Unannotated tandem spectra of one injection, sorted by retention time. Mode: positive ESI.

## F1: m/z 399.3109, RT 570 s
strong (>30%): 399.309
medium (5-30%): 95.071 115.058 115.961 136.009 145.084 149.058 159.112 163.153 167.072 170.905 171.121 175.150 181.158 184.075 199.144 205.117 208.040 215.187 227.157 235.051 237.030 254.955 260.018 269.226 277.993 284.006 305.253 312.926 318.060 322.131 361.037 364.314 376.852 397.202 397.338

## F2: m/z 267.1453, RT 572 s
strong (>30%): 221.120
medium (5-30%): 79.058 91.048 131.005 143.086 149.010 155.009 156.091 158.942 167.019 186.950 221.152 230.118 247.091
weak (<5%): 81.069 114.951 140.963 171.123 184.072 184.955 196.085 222.035 222.123 251.090 260.996

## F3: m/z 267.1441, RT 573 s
strong (>30%): 221.125
medium (5-30%): 105.043 105.071 107.084 116.064 125.132 133.106 139.004 149.015 153.005 159.122 167.013 171.988 175.085 184.962 186.945 197.100 203.142 206.106 218.920 221.760 223.049 224.154 225.020 228.080 230.123 238.107 254.167

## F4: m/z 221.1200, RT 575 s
strong (>30%): 221.122
medium (5-30%): 92.058 93.069 100.990 107.088 129.063 131.087 137.923 149.013 150.066 167.014 167.090 178.119 181.097 182.821 184.105 189.081 193.110 197.084 199.010 202.015 202.160 208.990 209.051 212.114
weak (<5%): 175.094

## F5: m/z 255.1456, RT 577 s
strong (>30%): 209.120
medium (5-30%): 97.996 130.975 130.994 135.119 149.014 150.990 151.021 159.116 161.097 164.147 167.022 172.102 175.148 176.997 181.108 184.987 200.112 213.067 215.972 218.098 218.129 221.120 226.152 227.126 231.056 255.142

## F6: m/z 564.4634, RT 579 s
strong (>30%): 564.462
medium (5-30%): 270.277 321.210 386.265 386.759
weak (<5%): 111.043 133.063 153.869 209.084 209.124 220.106 229.002 263.236 271.280 286.122 289.170 310.306 311.314 322.201 329.190 337.208 338.207 343.185 345.095 345.201 374.266 382.256 384.247 386.313 387.265 387.764 397.895 405.856 435.210 552.798 561.366

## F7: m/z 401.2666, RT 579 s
strong (>30%): 399.308 401.266
weak (<5%): 399.216

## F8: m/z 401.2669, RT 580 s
strong (>30%): 399.309 401.267
medium (5-30%): 399.248
weak (<5%): 188.039 199.114 311.243 346.226

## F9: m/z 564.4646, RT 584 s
strong (>30%): 564.460
medium (5-30%): 270.282 271.286 321.204
weak (<5%): 161.093 180.011 203.110 209.084 210.993 211.150 225.016 225.121 239.294 282.263 309.332 310.309 311.302 313.281 319.905 322.214 329.127 331.984 402.033 410.803 414.215 422.364 469.508 471.278 471.311 473.872 506.134 518.010 546.453 546.618 561.326 562.840

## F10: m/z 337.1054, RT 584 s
strong (>30%): 337.104
medium (5-30%): 76.038 83.084 98.069 131.002 148.974 149.013 153.984 156.954 200.997 230.077 234.945 235.082 263.008 276.877 280.260 294.914 297.117 301.022 319.385 323.137 334.978 335.075 335.144 335.188
weak (<5%): 179.806 200.878 287.026 335.246

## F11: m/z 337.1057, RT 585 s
strong (>30%): 337.107
medium (5-30%): 158.842 165.101 189.009 239.089 245.980 263.042 277.210 279.292 280.097 289.992 293.124 293.137 331.133 335.255
weak (<5%): 123.890 214.967 263.913 297.154

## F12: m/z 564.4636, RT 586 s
strong (>30%): 564.465
medium (5-30%): 270.283
weak (<5%): 88.075 109.090 128.048 133.094 163.001 165.050 175.114 178.115 184.079 209.080 265.142 271.279 288.289 309.322 310.311 321.206 322.210 334.117 335.712 345.118 358.240 358.743 439.275 464.350 469.303 478.334 499.828 506.711 511.987 524.023 535.813 559.288 561.335 562.331

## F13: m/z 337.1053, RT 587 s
strong (>30%): 337.105
medium (5-30%): 116.034 125.021 125.135 128.068 146.106 149.011 160.988 169.983 176.870 184.074 198.979 203.998 216.933 223.890 225.974 228.946 254.043 256.937 280.925 281.226 288.997 290.153 294.908 304.137 316.909 320.061 335.192 335.261
weak (<5%): 272.843

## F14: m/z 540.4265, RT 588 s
strong (>30%): 270.279 540.427
medium (5-30%): 169.084 271.286
weak (<5%): 131.093 135.006 148.109 153.076 155.074 160.037 184.076 186.966 191.024 197.085 241.117 246.989 249.903 256.266 270.234 291.205 313.146 321.132 328.836 331.027 365.948 411.209 458.289 460.329 474.028 477.801 494.736 509.023 530.670 533.888 537.742 538.356

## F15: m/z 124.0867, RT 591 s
strong (>30%): 124.087
medium (5-30%): 90.951

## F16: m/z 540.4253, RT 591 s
strong (>30%): 540.427
medium (5-30%): 169.087 270.281 271.281
weak (<5%): 87.083 114.964 118.981 155.102 163.013 168.981 170.084 184.059 197.074 197.095 210.051 236.832 276.303 289.284 297.167 326.890 327.195 335.972 359.943 370.245 371.255 392.962 411.301 434.046 467.789 481.291 493.044 502.804 503.822 533.262 538.337 538.393

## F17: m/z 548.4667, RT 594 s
strong (>30%): 219.173 548.469
medium (5-30%): 136.076 203.144 220.176 270.278 453.055 487.288
weak (<5%): 95.008 117.959 130.083 133.051 137.079 163.100 165.077 184.072 203.093 204.149 221.850 273.257 288.296 290.103 305.206 342.919 353.026 356.337 376.923 382.111 401.857 458.804 461.033 462.144 491.110 534.384 544.630 545.368

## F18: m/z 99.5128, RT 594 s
strong (>30%): 88.003 97.010 97.029
medium (5-30%): 86.998 90.950 96.987

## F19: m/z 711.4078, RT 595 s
strong (>30%): 711.407
medium (5-30%): 102.070 117.073 131.048 142.072 219.176 264.960 319.033 333.171 354.390 397.162 447.473 470.443 500.761 632.400 655.325 656.356 679.374 709.389
weak (<5%): 235.111 270.044 277.269 286.002 304.817 308.173 342.983 349.244 369.187 378.337 406.826 425.843 652.007 672.035 673.439 678.419 698.206

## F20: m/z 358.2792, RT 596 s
strong (>30%): 358.277
medium (5-30%): 76.021 79.057 86.048 110.005 111.079 114.094 117.076 131.002 145.032 217.158 219.145 237.836 254.286 266.250 285.190 286.262 302.947 312.270 313.231 321.140 330.284 333.807 338.306 338.345 356.235 356.283
weak (<5%): 313.273

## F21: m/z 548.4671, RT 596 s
strong (>30%): 219.175 270.281 548.470
medium (5-30%): 184.071 220.175 271.283 454.328
weak (<5%): 104.105 119.086 121.101 127.038 136.077 204.128 220.130 245.862 255.234 266.070 271.242 288.289 289.295 305.206 313.278 331.307 344.872 364.035 365.650 392.280 397.931 436.339 490.138 492.945 506.244 527.006 544.611 545.361 545.882

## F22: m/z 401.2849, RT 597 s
strong (>30%): 401.287
medium (5-30%): 189.037 201.929 219.172 240.270 298.268 378.876 399.309
weak (<5%): 105.036 114.063 123.118 131.043 162.020 162.903 165.980 176.984 186.107 189.007 211.148 222.975 248.244 284.234 296.250 298.228 299.254 300.264 315.057 338.838 346.677 366.323 383.331 384.252 385.229 385.309 394.030 399.677

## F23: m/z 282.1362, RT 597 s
strong (>30%): 252.131 264.124
medium (5-30%): 81.023 115.037 136.931 136.951 137.097 151.045 165.077 167.930 171.031 178.815 183.093 189.013 207.097 215.110 219.115 222.120 225.102 226.103 227.117 228.097 229.128 234.820 243.121 249.182 250.131 253.136 257.930 259.012 280.252

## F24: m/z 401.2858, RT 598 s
strong (>30%): 401.285
medium (5-30%): 99.057 108.087 143.001 150.991 161.134 162.022 184.993 196.870 241.194 253.967 258.993 265.102 269.098 281.229 290.941 298.227 298.265 299.274 309.956 314.940 316.927 319.074 329.282 330.213 353.703 357.805 378.735 388.846 394.726 399.302
weak (<5%): 130.052 167.142 252.267 299.230 384.251

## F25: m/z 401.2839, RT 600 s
strong (>30%): 401.284
medium (5-30%): 112.030 120.080 124.999 130.035 130.052 144.007 169.100 184.071 191.033 229.021 240.269 264.273 281.231 285.269 298.273 299.263 306.894 326.259 355.997 357.723 374.849 384.256 399.322
weak (<5%): 115.037 179.084 180.958 186.135 257.084 277.201 295.792 303.177 308.903 329.171 355.958 389.007

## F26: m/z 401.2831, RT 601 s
strong (>30%): 401.284
medium (5-30%): 240.272 298.261 299.271 399.309
weak (<5%): 81.062 85.028 110.105 111.116 112.999 115.037 117.017 148.033 177.038 201.136 236.968 241.271 255.206 264.274 300.148 300.245 301.026 309.109 326.242 335.135 347.684 353.186 357.395 358.949 377.981 378.004 383.832 384.263 387.278 395.211 399.262

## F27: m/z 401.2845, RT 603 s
strong (>30%): 298.258 401.283
medium (5-30%): 240.270 298.226 299.261 399.307
weak (<5%): 87.025 95.086 116.010 121.052 133.108 162.021 171.122 184.075 189.002 211.004 227.948 239.235 240.241 248.917 252.247 255.213 258.184 283.136 283.902 320.796 327.261 359.244 367.189 368.195 378.013 381.311 384.254 386.275 397.962 399.213

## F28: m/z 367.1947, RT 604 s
strong (>30%): 365.134 367.190
medium (5-30%): 111.080 115.038 133.098 145.106 177.032 188.943 215.061 220.178 225.092 228.068 243.107 245.052 255.090 275.095 280.027 296.874 304.197 322.132 323.158 329.171 329.246 331.227 334.149 343.671
weak (<5%): 197.127 215.175 219.169 226.169

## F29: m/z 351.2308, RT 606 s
strong (>30%): 351.234
medium (5-30%): 115.053 154.028 171.088 183.092 185.137 237.120 246.735 277.921 302.121 309.939 312.019 314.057 329.238 329.285 333.247 339.968 348.371 349.105 349.216
weak (<5%): 134.981 184.105 237.896 285.100 332.295

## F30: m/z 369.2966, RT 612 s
strong (>30%): 369.301
medium (5-30%): 77.037 97.064 161.016 165.091 166.018 212.140 229.031 229.165 246.917 261.048 276.933 326.922 340.016 350.954 367.205
weak (<5%): 250.990 289.238 336.011

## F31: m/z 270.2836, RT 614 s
strong (>30%): 228.234 265.253
medium (5-30%): 111.102 133.054 135.122 145.961 151.152 160.986 164.970 166.984 168.983 169.973 179.078 181.053 191.990 192.012 195.012 205.014 208.012 216.108 217.126 221.135 228.105 228.130 228.999 229.237 230.034 230.121 231.242 238.231 247.238 266.271
weak (<5%): 158.980 210.219

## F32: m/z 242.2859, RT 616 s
strong (>30%): 242.287
medium (5-30%): 85.104 97.102 105.071 129.125 131.000 134.996 172.092 175.088
weak (<5%): 91.056 163.006 177.157 200.034 240.292

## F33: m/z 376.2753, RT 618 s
strong (>30%): 339.221 374.294 376.271
medium (5-30%): 83.084 95.086 109.107 130.988 149.014 151.158 163.148 171.038 179.046 199.164 223.047 244.156 247.239 251.039 253.949 265.225 265.253 266.255 269.292 283.251 287.148 306.896 315.884 322.221 334.224 339.273 339.304 340.296 341.221 348.322 357.111 357.310 358.308

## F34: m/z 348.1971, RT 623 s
strong (>30%): 219.175 348.197
medium (5-30%): 145.018 193.044 203.127 203.153 220.178 236.238 305.138 317.145 335.156 336.175
weak (<5%): 119.085 127.004 162.912 182.125 246.140 254.909 260.181 262.220 266.151 281.141 305.256 337.176

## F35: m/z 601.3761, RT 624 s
strong (>30%): 163.113 267.126 323.189 433.188 489.247 527.304
medium (5-30%): 101.057 104.106 149.062 159.087 160.080 164.120 184.076 187.149 205.127 210.057 237.844 268.133 320.268 323.110 324.194 397.160 413.854 415.204 434.181 455.131 471.198 471.238 472.241 480.380 490.247 507.555 528.321 545.267 545.319 599.404

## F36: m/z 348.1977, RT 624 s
strong (>30%): 348.197
medium (5-30%): 130.077 147.037 173.874 176.021 187.113 203.146 219.174 219.210 220.185 221.003 230.992 251.103 253.907 261.019 297.112 308.833 314.775 327.153 335.153
weak (<5%): 124.991 188.129 204.145 211.892 218.885 219.128 227.034 232.874 273.113 306.262 314.804 317.146 318.153 323.196 335.101

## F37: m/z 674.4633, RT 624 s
strong (>30%): 163.113 184.073 267.125 323.188 545.308 601.371
medium (5-30%): 98.985 149.061 219.172 268.126 293.166 301.183 324.189 339.303 368.136 379.231 386.177 415.187 433.189 451.204 471.239 489.247 490.257 527.301 528.295 546.318 546.358 547.312 602.339 602.374 639.462 658.438 671.425 672.462 672.885 674.472

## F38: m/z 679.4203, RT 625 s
strong (>30%): 679.419
medium (5-30%): 184.074 677.407
weak (<5%): 125.000 150.112 175.146 184.034 219.175 324.185 339.131 348.705 369.053 401.233 496.404 498.800 502.067 603.374 676.417

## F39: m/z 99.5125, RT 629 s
strong (>30%): 87.999 99.512
medium (5-30%): 87.004 89.505 97.011

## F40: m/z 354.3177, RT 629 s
strong (>30%): 331.306 354.323
medium (5-30%): 77.005 79.021 85.097 93.036 113.076 121.067 131.079 147.083 175.116 188.942 189.163 262.918 263.160 266.245 276.911 297.288 306.936 310.324 313.298 324.927 331.264 332.301 333.293 334.311 337.158 347.866 352.236

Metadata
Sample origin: Mus musculus
Mass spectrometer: maXis
Material: fetal liver
Treatment: saline, no Streptococcus
Dataset: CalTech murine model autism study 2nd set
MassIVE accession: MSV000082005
